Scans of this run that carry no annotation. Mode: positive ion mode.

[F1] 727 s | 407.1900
HIGH (above 40% of base peak): 360.1753. MID (10-40%): 361.1826. LOW (below 10%): 362.2456 391.0428.

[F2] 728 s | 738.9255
HIGH (above 40% of base peak): 338.3116 356.1354 384.0663. MID (10-40%): 310.2487 579.2923 681.1608 703.2451 719.1880 720.2945 721.2575 737.0505. LOW (below 10%): 354.2773 406.3037 467.1129 469.2421 527.1411 597.2233 645.2333 663.1113 679.1452 702.1911 722.3928.

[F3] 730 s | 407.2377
HIGH (above 40% of base peak): 360.1960. MID (10-40%): 361.1648. LOW (below 10%): 362.2289 407.2413.

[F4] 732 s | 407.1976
HIGH (above 40% of base peak): 360.1759. MID (10-40%): 361.2509. LOW (below 10%): 362.2336.

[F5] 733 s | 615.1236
HIGH (above 40% of base peak): 333.0950 447.0548. MID (10-40%): 133.0009 174.9706 177.1110 209.0360 221.0961 235.0920 255.0132 265.0444 334.1604 359.1481 377.0992 448.0846 527.1796 571.1172. LOW (below 10%): 289.2240 323.1378 378.1854 403.1170 420.7552 508.9618.

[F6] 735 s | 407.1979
HIGH (above 40% of base peak): 360.1556. MID (10-40%): 361.2336. LOW (below 10%): 362.1851.

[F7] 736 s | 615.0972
HIGH (above 40% of base peak): 333.1668 447.0776. MID (10-40%): 133.0492 177.0059 220.9985 235.0728 255.1541 264.9894 323.0870 334.0416 359.0436 377.0747 448.1449 527.1934 571.1603. LOW (below 10%): 164.9374 175.0468 279.0681 378.1049 403.0430 420.9740 572.2018.

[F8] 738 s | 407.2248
HIGH (above 40% of base peak): 360.0949. MID (10-40%): 361.1588. LOW (below 10%): 362.2225.

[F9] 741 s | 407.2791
HIGH (above 40% of base peak): 360.0992. MID (10-40%): 361.1214. LOW (below 10%): 362.2369.

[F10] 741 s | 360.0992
HIGH (above 40% of base peak): 231.0073 343.0737.

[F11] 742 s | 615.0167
HIGH (above 40% of base peak): 333.1193 447.0346. MID (10-40%): 133.1055 177.0933 220.9736 235.0353 255.1862 334.1901 359.0911 377.0632 448.1265 527.2336 571.0668. LOW (below 10%): 175.0352 209.0055 253.0271 265.1342 279.0745 322.9889 403.1672 572.1725 596.8959.

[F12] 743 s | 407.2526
HIGH (above 40% of base peak): 360.1955. MID (10-40%): 361.1678. LOW (below 10%): 362.1814.

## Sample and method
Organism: Natranaeroarchaeum aerophilus
Acquired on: LTQ XL
Sample: material: archaeal biomass lipid extract; setting: hypersaline lake isolate
Project: Lipidome of archaea From Hypersaline Lakes2
Accession: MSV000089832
